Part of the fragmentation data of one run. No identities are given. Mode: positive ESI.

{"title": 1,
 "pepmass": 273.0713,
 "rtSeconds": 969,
 "msms": [[255.061, 146], [256.063, 35], [273.071, 999]]}

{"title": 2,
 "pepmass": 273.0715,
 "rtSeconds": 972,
 "msms": [[255.058, 155], [273.073, 999]]}

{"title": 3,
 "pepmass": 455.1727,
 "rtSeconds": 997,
 "msms": [[207.102, 483], [208.103, 93], [231.064, 283], [393.165, 70], [395.159, 59], [419.166, 51], [437.162, 429], [438.164, 136], [453.181, 54], [455.171, 999]]}

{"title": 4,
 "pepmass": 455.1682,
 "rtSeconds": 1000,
 "msms": [[203.065, 73], [207.099, 288], [208.106, 69], [231.066, 299], [249.079, 67], [351.166, 66], [437.164, 258], [438.166, 89], [453.185, 94], [455.170, 999]]}

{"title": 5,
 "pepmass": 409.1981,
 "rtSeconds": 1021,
 "msms": [[295.145, 39], [305.117, 85], [320.132, 111], [321.139, 40], [323.124, 133], [337.135, 87], [363.152, 37], [391.194, 125], [409.201, 999]]}

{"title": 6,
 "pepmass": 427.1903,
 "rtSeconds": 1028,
 "msms": [[135.072, 54], [173.093, 29], [177.088, 48], [191.107, 215], [201.093, 81], [207.095, 80], [219.099, 999], [220.104, 128], [381.164, 49], [425.193, 72]]}

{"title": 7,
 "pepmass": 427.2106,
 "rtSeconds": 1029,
 "msms": [[135.071, 72], [191.107, 145], [192.108, 29], [201.088, 58], [207.099, 38], [219.100, 745], [220.102, 117], [381.162, 38], [425.199, 90], [427.212, 999]]}

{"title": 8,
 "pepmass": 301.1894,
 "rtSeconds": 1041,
 "msms": [[186.113, 98], [187.109, 45], [197.105, 51], [199.119, 318], [200.128, 137], [212.119, 74], [213.139, 79], [227.116, 79], [258.135, 49], [301.190, 999]]}

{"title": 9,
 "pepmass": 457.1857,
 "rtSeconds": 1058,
 "msms": [[177.084, 45], [189.089, 65], [191.103, 65], [205.081, 96], [207.097, 211], [208.100, 41], [219.098, 134], [393.168, 111], [455.168, 47], [457.184, 999]]}

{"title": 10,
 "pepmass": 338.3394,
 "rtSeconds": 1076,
 "msms": [[93.068, 71], [114.095, 48], [121.096, 100], [303.312, 72], [321.310, 140], [322.324, 93], [338.340, 999]]}

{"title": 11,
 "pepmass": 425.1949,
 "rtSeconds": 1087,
 "msms": [[137.060, 18], [143.086, 23], [145.096, 19], [174.070, 26], [189.088, 204], [191.104, 34], [207.100, 727], [208.103, 82], [219.101, 80], [425.195, 999]]}

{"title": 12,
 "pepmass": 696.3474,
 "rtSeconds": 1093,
 "msms": [[147.114, 64], [337.023, 163], [393.085, 178], [525.183, 104], [581.239, 202], [582.247, 65], [637.309, 999], [638.310, 291], [639.311, 61], [696.345, 232]]}

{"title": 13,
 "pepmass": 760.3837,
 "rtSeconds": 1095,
 "msms": [[123.090, 94], [124.087, 999], [125.078, 112], [126.067, 109], [760.391, 155]]}

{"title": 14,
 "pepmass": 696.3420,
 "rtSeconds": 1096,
 "msms": [[147.115, 81], [337.020, 120], [393.087, 139], [525.185, 66], [581.241, 190], [582.245, 61], [637.308, 999], [638.309, 333], [639.312, 81], [696.348, 278]]}

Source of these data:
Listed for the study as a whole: Eurotium cristatum, Cladosporium tenuissimum, Penicillium sp., Penicillium oxalicum
Sample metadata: medium: potato dextrose agar; treatment: EGCG bioconversion by fungus
Data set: 15 fungal isolates bioconversion EGCG
